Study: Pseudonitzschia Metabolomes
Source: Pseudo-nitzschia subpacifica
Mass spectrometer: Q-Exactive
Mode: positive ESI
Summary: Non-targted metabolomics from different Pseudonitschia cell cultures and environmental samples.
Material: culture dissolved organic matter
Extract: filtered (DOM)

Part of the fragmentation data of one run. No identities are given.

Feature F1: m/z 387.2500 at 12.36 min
#  Mass  RA %
1  201.9958  4
2  256.0005  4
3  315.2636  80
4  333.2740  100

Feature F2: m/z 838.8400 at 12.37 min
#  Mass  RA %
1  90.9768  31
2  158.9644  48
3  226.9520  100
4  294.9395  6
5  362.9265  30
6  430.9140  23

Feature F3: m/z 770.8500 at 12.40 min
#  Mass  RA %
1  90.9768  35
2  158.9643  53
3  226.9519  100
4  362.9268  23
5  430.9152  10

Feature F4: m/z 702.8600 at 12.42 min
#  Mass  RA %
1  90.9768  34
2  158.9643  54
3  226.9520  100
4  294.9392  4
5  362.9271  20
6  430.9150  5

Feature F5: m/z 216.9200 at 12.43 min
#  Mass  RA %
1  80.9481  100
2  90.9767  25

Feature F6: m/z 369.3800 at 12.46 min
#  Mass  RA %
1  90.9766  2
2  95.0856  2
3  324.3263  100
4  369.3841  59

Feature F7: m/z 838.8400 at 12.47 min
#  Mass  RA %
1  90.9767  26
2  158.9643  45
3  226.9518  100
4  294.9387  6
5  362.9272  23
6  430.9148  19

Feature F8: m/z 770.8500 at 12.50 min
#  Mass  RA %
1  90.9767  37
2  158.9643  50
3  226.9518  100
4  294.9386  4
5  362.9267  25
6  430.9149  9

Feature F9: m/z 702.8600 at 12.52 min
#  Mass  RA %
1  90.9768  32
2  158.9643  47
3  226.9518  100
4  294.9379  4
5  362.9266  18
6  430.9144  4

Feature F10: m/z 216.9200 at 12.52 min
#  Mass  RA %
1  80.9481  100
2  90.9767  26

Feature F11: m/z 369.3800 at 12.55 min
#  Mass  RA %
1  90.9767  2
2  95.0858  2
3  324.3262  100
4  369.3840  62

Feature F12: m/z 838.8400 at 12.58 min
#  Mass  RA %
1  90.9768  29
2  158.9643  47
3  226.9518  100
4  294.9410  4
5  362.9267  28
6  430.9146  22
7  498.9048  2

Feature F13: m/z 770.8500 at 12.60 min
#  Mass  RA %
1  90.9768  40
2  158.9643  54
3  226.9519  100
4  294.9393  4
5  362.9267  25
6  430.9144  13

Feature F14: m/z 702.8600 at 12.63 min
#  Mass  RA %
1  90.9768  35
2  158.9643  51
3  226.9519  100
4  294.9375  5
5  362.9269  18
6  430.9150  4

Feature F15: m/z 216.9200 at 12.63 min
#  Mass  RA %
1  80.9481  100
2  90.9768  29
3  107.9672  2

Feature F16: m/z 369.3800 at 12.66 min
#  Mass  RA %
1  86.0965  3
2  324.3263  100
3  369.3840  64

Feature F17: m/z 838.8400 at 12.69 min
#  Mass  RA %
1  90.9768  37
2  158.9643  53
3  226.9519  100
4  294.9382  6
5  362.9268  25
6  430.9149  17

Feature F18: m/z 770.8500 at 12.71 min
#  Mass  RA %
1  90.9768  38
2  158.9644  53
3  226.9519  100
4  294.9398  5
5  362.9271  24
6  430.9145  10

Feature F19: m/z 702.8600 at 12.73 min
#  Mass  RA %
1  90.9768  38
2  158.9643  55
3  226.9519  100
4  294.9384  4
5  362.9272  20
6  430.9165  3

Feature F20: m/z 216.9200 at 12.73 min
#  Mass  RA %
1  80.9481  100
2  90.9768  30
3  107.9669  3

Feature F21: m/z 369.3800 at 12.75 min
#  Mass  RA %
1  86.0965  2
2  90.9766  2
3  324.3264  100
4  369.3840  60

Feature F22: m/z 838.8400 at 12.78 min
#  Mass  RA %
1  90.9768  27
2  158.9644  43
3  226.9520  100
4  294.9393  5
5  362.9269  25
6  430.9142  19

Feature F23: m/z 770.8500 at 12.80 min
#  Mass  RA %
1  90.9767  35
2  158.9644  50
3  226.9519  100
4  294.9385  3
5  362.9268  25
6  430.9140  11

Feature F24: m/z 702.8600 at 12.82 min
#  Mass  RA %
1  90.9768  39
2  158.9644  54
3  226.9520  100
4  294.9391  5
5  362.9271  17
6  430.9156  4

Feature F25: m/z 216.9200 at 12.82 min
#  Mass  RA %
1  80.9481  100
2  90.9768  28
3  107.9669  2

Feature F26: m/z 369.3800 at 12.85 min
#  Mass  RA %
1  324.3262  100
2  369.3840  59

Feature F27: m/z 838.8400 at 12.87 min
#  Mass  RA %
1  90.9767  27
2  158.9643  40
3  226.9519  100
4  294.9387  3
5  362.9272  22
6  430.9140  17

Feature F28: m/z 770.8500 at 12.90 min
#  Mass  RA %
1  90.9768  36
2  158.9644  56
3  226.9520  100
4  294.9386  4
5  362.9269  24
6  430.9147  11

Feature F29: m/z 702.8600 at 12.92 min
#  Mass  RA %
1  90.9767  37
2  158.9643  54
3  226.9519  100
4  294.9393  5
5  362.9267  18
6  430.9144  5

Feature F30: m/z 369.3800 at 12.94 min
#  Mass  RA %
1  86.0967  2
2  324.3263  100
3  369.3846  68
